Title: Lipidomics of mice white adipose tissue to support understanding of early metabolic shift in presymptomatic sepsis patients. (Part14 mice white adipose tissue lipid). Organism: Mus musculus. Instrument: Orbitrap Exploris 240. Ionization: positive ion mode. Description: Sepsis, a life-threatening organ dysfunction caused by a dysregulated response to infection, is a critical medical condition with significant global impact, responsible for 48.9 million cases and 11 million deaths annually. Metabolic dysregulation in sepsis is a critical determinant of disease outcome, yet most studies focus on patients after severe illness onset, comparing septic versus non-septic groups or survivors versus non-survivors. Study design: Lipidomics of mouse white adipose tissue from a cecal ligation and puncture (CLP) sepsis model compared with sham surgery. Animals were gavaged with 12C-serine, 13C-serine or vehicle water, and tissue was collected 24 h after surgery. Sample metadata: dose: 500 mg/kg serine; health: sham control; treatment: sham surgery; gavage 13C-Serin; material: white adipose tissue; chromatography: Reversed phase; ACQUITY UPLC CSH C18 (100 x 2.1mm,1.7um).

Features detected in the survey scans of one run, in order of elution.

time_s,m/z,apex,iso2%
59,718.531,3.0e6,11
59,396.332,2.4e6,3
59,372.311,1.3e6,-
59,568.340,1.0e6,10
59,379.305,7.7e5,-
60,442.295,1.6e6,-
60,305.168,1.0e6,-
60,369.206,7.9e5,-
61,674.505,3.7e6,10
61,850.542,2.3e6,16
61,335.279,1.7e6,-
61,425.775,1.2e6,-
61,285.161,9.1e5,-
61,229.099,7.9e5,-
61,633.351,7.6e5,38
61,620.358,7.5e5,-
61,352.306,7.2e5,-
61,351.242,5.5e5,-
61,299.222,5.1e5,-
61,564.296,4.5e5,-
61,344.279,4.4e5,-
61,408.368,3.7e5,-
61,325.237,3.4e5,-
61,630.479,4.2e6,8
61,301.141,4.2e5,-
61,293.211,4.1e5,-
61,507.369,3.2e5,-
62,355.203,2.5e6,-
62,428.292,1.0e6,-
62,526.293,9.1e5,-
62,463.343,4.0e5,-
62,673.101,3.5e5,-
62,485.356,3.3e5,-
63,544.340,4.6e6,7
63,398.326,9.4e5,-
63,418.353,4.4e5,-
63,515.261,3.3e5,-
63,781.982,1.0e6,-
63,521.657,6.8e5,-
63,864.626,4.9e5,-
63,494.324,3.7e5,-
63,441.330,3.4e5,-
64,225.060,4.5e6,-
64,355.070,4.1e6,19
64,202.078,2.6e6,-
64,282.050,1.5e6,-
64,207.032,1.3e6,-
64,283.031,7.0e5,-
64,448.185,6.1e5,-
64,250.038,6.0e5,-
64,322.077,5.8e5,-
64,393.106,4.6e5,-
64,420.154,4.3e5,-
64,996.604,3.3e5,-
65,227.022,1.9e6,-
65,248.059,1.7e6,-
65,283.047,1.0e6,-
65,554.287,9.7e5,-
65,406.138,9.0e5,-
65,369.199,8.9e5,-
65,273.112,8.9e5,-
65,672.767,7.9e5,-
65,226.042,7.8e5,-
65,227.040,7.7e5,-
65,820.599,6.2e5,-
65,341.109,5.7e5,-
65,229.001,5.4e5,-
65,549.044,3.9e5,-
65,441.204,3.5e5,-
65,476.337,2.4e6,-
65,403.248,1.8e6,-
65,502.293,1.3e6,-
65,776.573,1.1e6,-
65,203.086,6.3e5,-
65,572.335,3.3e5,-
65,504.827,3.3e5,-
66,454.374,4.6e6,5
66,620.358,2.5e6,-
66,564.295,2.4e6,-
66,353.188,1.8e6,-
66,448.306,1.0e6,-
66,547.269,6.7e5,-
66,592.327,6.7e5,-
66,425.230,5.8e5,-
66,462.321,3.5e5,-
67,316.321,1.2e6,-
67,732.547,1.2e6,15
67,410.348,3.3e6,3
67,424.342,3.2e6,-
67,478.293,1.9e6,-
67,291.253,9.9e5,-
67,393.321,8.9e5,-
67,335.133,6.4e5,-
67,672.434,4.2e5,-
67,397.055,3.9e5,-
68,530.288,1.6e6,-
68,688.521,1.4e6,9
69,277.173,3.3e5,-
69,349.295,2.1e6,3
69,644.495,1.5e6,9
69,366.321,1.1e6,-
69,422.384,3.9e5,-
70,600.468,1.5e6,7
70,355.284,1.0e6,-
70,546.356,7.2e5,-
70,418.353,6.7e5,-
70,395.277,4.0e5,-
71,506.288,4.0e5,-
71,305.269,1.1e6,-
72,556.442,1.7e6,7
73,386.399,3.9e5,-
73,567.364,3.5e5,-
73,512.416,1.7e6,5
73,521.118,4.2e5,32
73,502.374,4.0e5,-
73,606.378,3.5e5,-
74,282.279,4.9e5,-
74,746.562,4.6e5,-
74,790.589,4.2e5,12
75,458.348,8.2e5,-
75,776.573,3.5e5,-
75,281.295,3.3e5,-
75,468.389,1.5e6,30
75,457.252,4.1e5,-
76,414.321,1.2e6,-
76,386.282,5.8e5,-
76,732.547,5.5e5,-
76,397.295,5.4e5,-
76,215.083,5.0e5,-
77,284.331,3.1e6,-
77,424.363,1.3e6,-
77,702.537,5.9e5,-
77,616.050,5.0e5,-
77,271.146,4.3e5,-
77,688.521,6.8e5,-
77,923.571,4.6e5,-
77,548.386,4.2e5,-
78,370.295,1.9e6,-
78,658.510,6.9e5,-
78,227.128,5.8e5,-
78,398.327,4.6e5,-
79,293.248,1.4e6,-
79,460.297,3.8e5,-
79,333.240,3.2e5,-
79,614.484,8.8e5,7
79,644.494,7.8e5,-
79,363.310,7.4e5,-
79,298.347,6.4e5,-
79,380.337,5.2e5,-
81,600.468,1.0e6,-
81,518.322,5.1e5,-
81,482.136,3.4e5,21
81,570.458,9.6e5,-
82,556.442,1.3e6,-
82,286.310,1.1e6,-
82,309.242,7.0e5,-
82,319.284,5.8e5,-
82,317.247,5.4e5,-
83,431.068,1.1e6,-
83,494.137,8.1e5,-
83,356.352,3.8e5,-
83,251.047,3.5e5,-
83,402.358,2.0e6,-
83,449.079,1.8e6,25
83,466.105,5.3e5,-
84,512.415,1.6e6,-
85,219.174,2.6e6,-
85,528.393,1.6e6,-
85,270.316,1.3e6,-
85,552.196,8.2e5,-
85,241.074,6.4e5,-
85,454.293,6.0e5,-
85,227.022,4.3e6,-
85,494.173,3.7e6,27
85,248.059,3.5e6,-
85,282.051,3.4e6,-
85,449.115,2.4e6,-
85,207.033,2.3e6,-
85,512.183,1.9e6,-
85,283.048,1.7e6,-
85,283.030,1.6e6,-
85,375.096,1.6e6,-
85,322.078,1.6e6,-
85,226.042,1.5e6,-
85,341.109,1.5e6,-
85,229.001,1.3e6,-
85,227.040,1.2e6,-
85,250.038,1.2e6,-
85,590.348,9.7e5,-
85,462.146,8.0e5,-
85,285.009,7.1e5,-
85,267.000,6.5e5,-
85,623.064,5.7e5,-
85,249.058,5.1e5,-
85,267.036,4.4e5,-
85,209.102,4.3e5,-
85,359.029,3.8e5,-
85,516.042,3.8e5,-
86,576.332,3.1e6,-
86,203.086,2.1e6,-
86,256.300,2.0e6,-
86,468.389,1.3e6,-
86,227.449,8.0e5,-
86,228.022,7.0e5,-
86,527.435,5.6e5,-
86,483.408,5.3e5,-
86,209.012,4.8e5,-
86,639.038,4.8e5,-
86,397.201,4.5e5,-
86,489.108,4.8e5,-
87,399.310,1.7e6,-
87,357.300,9.6e5,-
87,462.379,7.9e5,-
87,439.303,6.1e5,-
88,424.363,1.4e6,-
88,526.431,1.2e6,-
88,339.289,4.4e5,-
88,636.424,4.1e5,-
88,487.352,1.2e6,-
88,250.086,3.3e5,-
89,480.309,1.1e6,-
89,428.374,6.1e5,-
89,508.303,3.3e5,-
90,482.405,1.5e6,-
90,452.373,5.8e5,-
90,287.158,4.1e5,-
90,363.311,9.6e5,-
90,568.155,8.3e5,34
90,380.337,6.7e5,-
90,480.344,4.4e5,-
90,686.574,4.3e5,-
90,387.205,4.1e5,-
90,464.358,3.5e5,-
91,523.097,3.0e6,34
91,540.124,2.1e6,33
91,505.087,9.9e5,31
91,431.068,6.3e5,20
91,344.352,5.9e5,-
91,324.290,5.2e5,-
91,300.290,3.8e5,-
92,438.379,1.3e6,-
93,412.379,1.8e6,-
93,319.284,8.8e5,-
94,355.070,3.8e6,15
94,333.300,7.2e5,-
94,373.080,7.0e5,20
94,682.363,4.1e6,9
94,637.305,2.2e6,9
94,696.380,6.9e5,11
94,394.353,6.7e5,-
94,680.348,5.0e5,-
94,558.134,3.6e5,38
94,595.137,3.4e5,45
95,224.128,1.0e6,-
95,377.326,7.8e5,-
96,510.355,8.7e5,6
96,333.240,4.7e5,-
96,311.258,1.7e6,4
96,279.232,8.0e5,-
96,438.298,7.2e5,-
96,356.316,4.3e5,-
99,438.395,4.0e5,-
100,504.390,1.7e6,6
100,532.421,1.5e6,6
100,381.300,1.1e6,4
100,476.358,9.2e5,5
100,518.405,5.1e5,-
100,459.332,4.8e5,-
100,441.321,1.5e6,5
100,481.314,1.0e6,5
100,219.174,3.8e5,-
103,505.087,1.1e6,32
103,523.097,1.1e6,31
103,540.124,9.0e5,34
103,568.155,4.9e5,37
104,630.173,3.4e5,-
104,462.313,2.2e6,-
104,389.224,8.0e5,-
104,434.282,6.7e5,-
104,333.161,4.3e5,-
108,312.362,5.7e5,-
109,382.368,2.8e6,3
109,716.552,4.2e5,-
110,300.290,9.5e5,-
110,521.118,7.4e5,26
111,672.526,4.8e5,-
112,626.463,3.7e5,-
112,630.172,3.3e5,-
112,523.097,3.8e6,31
112,428.374,1.9e6,3
112,505.087,8.1e5,-
113,540.124,9.7e5,31
113,568.156,9.5e5,28
114,628.500,6.6e5,-
114,448.415,5.9e5,-
114,369.384,1.4e6,-
114,546.353,8.2e5,-
115,427.303,1.0e6,-
115,387.311,7.9e5,-
115,608.323,3.5e5,-
115,450.379,3.4e5,-
116,454.389,1.0e6,-
116,584.473,6.4e5,-
117,314.342,1.4e6,-
117,326.305,7.1e5,-
118,524.098,1.2e6,-
118,550.387,1.0e6,-
119,430.389,1.5e6,-
119,298.347,4.3e6,-
119,536.165,1.1e6,-
119,227.449,9.5e5,-
120,225.061,3.4e6,-
120,227.022,3.3e6,-
120,248.059,2.7e6,-
120,503.108,2.5e6,-
120,429.089,1.7e6,-
120,359.064,1.1e6,-
121,281.053,4.0e6,-
121,203.086,3.9e6,-
121,285.009,2.3e6,-
121,482.324,1.5e6,-
121,267.000,1.5e6,-
121,268.978,1.3e6,-
121,581.189,1.3e6,-
121,227.040,8.6e5,-
121,568.191,4.4e6,35
121,224.063,3.4e6,-
121,580.193,1.0e6,-
122,250.038,9.5e5,-
122,501.343,8.2e5,-
123,546.400,3.8e6,-
123,523.324,3.4e6,-
123,539.299,1.8e6,-
123,441.321,8.9e5,-
123,560.416,1.1e6,-
123,360.363,4.6e5,-
125,321.242,5.4e5,-
125,614.143,1.3e6,-
125,523.097,9.2e5,-
125,597.116,7.6e5,48
125,540.123,7.5e5,-
125,270.316,5.9e5,-
125,568.156,4.6e5,-
126,452.395,7.7e5,-
127,480.157,3.8e5,-
128,742.637,1.2e6,-
128,690.141,4.8e5,42
128,295.263,4.0e5,-
128,562.374,3.8e5,-
129,509.345,5.7e5,-
129,331.227,3.6e5,-
129,219.102,3.3e5,-
129,707.503,3.3e6,14
129,685.578,3.2e6,-
130,713.511,3.2e6,9
130,313.274,2.8e6,-
130,690.533,2.7e6,-
130,714.473,2.3e6,15
130,331.284,1.9e6,-
130,1037.772,1.6e6,20
130,683.544,1.6e6,-
130,735.485,1.5e6,40
130,762.504,1.5e6,-
130,680.535,1.3e6,-
130,685.521,1.3e6,9
130,685.030,8.1e5,-
130,797.476,7.6e5,12
130,729.536,7.6e5,28
130,712.515,7.2e5,-
130,706.991,6.0e5,-
130,704.585,5.8e5,-
130,399.259,5.6e5,-
130,369.240,5.5e5,95
130,769.471,4.9e5,-
130,729.486,4.2e5,-
130,432.227,4.0e5,-
130,813.501,4.0e5,-
130,748.489,3.6e5,-
130,651.536,3.4e5,-
130,1036.776,3.2e5,-
130,706.507,7.9e5,-
130,798.425,6.3e5,17
130,425.222,4.2e5,-
130,669.547,3.7e5,-
131,447.099,1.2e6,26
131,499.189,4.4e5,-
132,533.280,1.7e6,-
132,483.226,6.7e5,-
132,538.387,6.6e5,-
132,712.589,3.3e5,-
132,597.116,8.1e5,-
132,709.541,3.3e5,-
133,228.196,1.9e6,-
133,408.308,1.4e6,-
133,714.605,1.3e6,-
133,615.143,7.8e5,-
133,250.178,5.3e5,-
133,424.283,4.0e5,-
133,211.169,3.9e5,-
133,226.180,3.3e5,-
